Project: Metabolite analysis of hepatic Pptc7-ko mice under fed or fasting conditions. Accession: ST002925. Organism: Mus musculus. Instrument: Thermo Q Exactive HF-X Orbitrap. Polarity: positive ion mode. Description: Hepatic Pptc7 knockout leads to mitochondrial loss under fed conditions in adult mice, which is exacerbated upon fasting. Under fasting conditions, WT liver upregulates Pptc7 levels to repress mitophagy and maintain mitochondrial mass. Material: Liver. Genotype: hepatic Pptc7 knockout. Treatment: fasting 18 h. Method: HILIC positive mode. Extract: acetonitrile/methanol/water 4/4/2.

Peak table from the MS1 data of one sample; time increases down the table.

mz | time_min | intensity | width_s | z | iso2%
509.8128 | 0.61 | 9.2e5 | 2 | - | -
401.2614 | 0.61 | 7.7e5 | 4 | - | -
956.5613 | 0.61 | 7.3e5 | 3 | - | -
353.1861 | 0.61 | 6.9e5 | 4 | - | -
377.2333 | 0.61 | 6.8e5 | 4 | - | -
583.3229 | 0.61 | 6.3e5 | 3 | - | -
553.3362 | 0.61 | 5.7e5 | 3 | - | -
889.4389 | 0.61 | 5.6e5 | 3 | - | -
643.2842 | 0.61 | 5.4e5 | 2 | - | -
412.7450 | 0.61 | 5.2e5 | 5 | - | -
909.5438 | 0.62 | 2.1e6 | 4 | 1 | -
337.1040 | 0.62 | 1.5e6 | 5 | - | -
279.2037 | 0.62 | 1.2e6 | 6 | - | -
433.2039 | 0.62 | 8.4e5 | 5 | - | -
212.1488 | 0.62 | 7.2e5 | 4 | - | -
268.9978 | 0.62 | 6.6e5 | 6 | - | -
496.3048 | 0.62 | 5.7e5 | 4 | - | -
374.3022 | 0.62 | 4.8e5 | 6 | - | -
735.3331 | 0.62 | 4.8e5 | 4 | - | -
238.1466 | 0.62 | 4.1e5 | 6 | - | -
787.9799 | 0.62 | 3.6e5 | 4 | - | -
518.2907 | 0.62 | 3.4e5 | 3 | - | -
392.3129 | 0.62 | 3.2e5 | 2 | - | -
177.1118 | 0.62 | 3.2e5 | 4 | - | -
304.2992 | 0.63 | 3.2e6 | 8 | 1 | -
332.3303 | 0.63 | 2.5e6 | 7 | 1 | -
318.2996 | 0.63 | 2.0e6 | 6 | 1 | -
560.2620 | 0.63 | 2.0e6 | 4 | 1 | -
650.3933 | 0.63 | 1.9e6 | 4 | 2 | -
606.3690 | 0.63 | 1.7e6 | 3 | 2 | -
562.3429 | 0.63 | 1.7e6 | 3 | 2 | -
584.3553 | 0.63 | 1.6e6 | 3 | 2 | -
540.3295 | 0.63 | 1.2e6 | 3 | 2 | -
554.2566 | 0.63 | 1.0e6 | 6 | - | -
218.1075 | 0.63 | 9.5e5 | 6 | - | -
233.0782 | 0.63 | 9.3e5 | 4 | - | -
75.0446 | 0.63 | 8.7e5 | 6 | - | -
304.2844 | 0.63 | 8.6e5 | 3 | - | -
196.1257 | 0.63 | 7.6e5 | 7 | - | -
619.2710 | 0.63 | 7.5e5 | 3 | - | -
518.3163 | 0.63 | 6.4e5 | 3 | - | -
558.2461 | 0.63 | 6.1e5 | 4 | - | -
395.1668 | 0.63 | 5.8e5 | 4 | - | -
248.0379 | 0.63 | 4.1e5 | 3 | - | -
260.1286 | 0.63 | 3.5e5 | 3 | - | -
270.3149 | 0.63 | 3.4e5 | 8 | - | -
284.9720 | 0.63 | 3.1e5 | 4 | - | -
290.2683 | 0.63 | 2.5e6 | 4 | - | -
232.0610 | 0.63 | 2.1e6 | 5 | - | -
186.9950 | 0.63 | 1.7e6 | 6 | - | -
628.3816 | 0.63 | 1.5e6 | 3 | 2 | -
694.4162 | 0.63 | 1.4e6 | 5 | 2 | -
672.4076 | 0.63 | 1.4e6 | 4 | 2 | -
210.0790 | 0.63 | 1.3e6 | 9 | - | -
716.4343 | 0.63 | 9.3e5 | 4 | - | -
858.5232 | 0.63 | 8.4e5 | 6 | 1 | -
316.2112 | 0.63 | 6.4e5 | 6 | - | -
608.8465 | 0.63 | 5.8e5 | 4 | - | -
266.1719 | 0.63 | 5.4e5 | 5 | - | -
243.1199 | 0.63 | 5.1e5 | 6 | - | -
459.3547 | 0.63 | 4.6e5 | 6 | - | -
586.8328 | 0.63 | 4.3e5 | 4 | - | -
808.4799 | 0.63 | 4.0e5 | 5 | - | -
360.3613 | 0.63 | 3.4e5 | 8 | - | -
738.9479 | 0.63 | 3.2e5 | 4 | - | -
835.5331 | 0.63 | 3.1e5 | 4 | - | -
542.8074 | 0.63 | 2.9e5 | 5 | - | -
173.0781 | 0.64 | 3.3e6 | 5 | - | -
806.5677 | 0.64 | 2.3e6 | 6 | 1 | 29
199.9987 | 0.64 | 2.0e6 | 5 | - | -
181.0282 | 0.64 | 1.8e6 | 6 | - | -
814.5336 | 0.64 | 1.3e6 | 6 | 1 | -
165.0506 | 0.64 | 1.1e6 | 6 | - | -
832.5831 | 0.64 | 8.6e5 | 5 | 1 | -
256.2993 | 0.64 | 7.3e5 | 7 | - | -
834.5976 | 0.64 | 6.3e5 | 5 | 1 | -
851.3958 | 0.64 | 5.6e5 | 6 | - | -
423.7361 | 0.64 | 5.5e5 | 7 | 2 | -
199.0008 | 0.64 | 5.4e5 | 6 | - | -
389.1773 | 0.64 | 5.3e5 | 5 | - | -
810.4980 | 0.64 | 5.1e5 | 6 | - | -
790.4680 | 0.64 | 4.9e5 | 6 | - | -
716.9349 | 0.64 | 3.9e5 | 4 | - | -
856.5040 | 0.64 | 3.2e5 | 6 | - | -
783.5706 | 0.64 | 3.1e5 | 3 | - | -
674.8848 | 0.65 | 6.0e5 | 3 | - | -
813.5180 | 0.65 | 5.8e5 | 32 | - | -
652.8720 | 0.65 | 4.5e5 | 4 | - | -
305.1201 | 0.65 | 4.5e5 | 7 | - | -
830.5686 | 0.65 | 4.3e5 | 5 | - | -
222.0545 | 0.65 | 3.7e5 | 4 | - | -
828.5504 | 0.65 | 3.2e5 | 5 | - | -
146.0185 | 0.66 | 3.0e6 | 16 | - | -
122.9659 | 0.66 | 2.9e6 | 5 | - | -
164.0736 | 0.67 | 1.6e6 | 6 | - | -
119.0603 | 0.67 | 1.4e6 | 3 | - | -
79.0418 | 0.67 | 7.2e5 | 9 | - | -
570.2321 | 0.67 | 7.2e5 | 7 | - | -
136.9399 | 0.67 | 7.1e5 | 52 | - | -
202.9689 | 0.67 | 6.5e5 | 6 | - | -
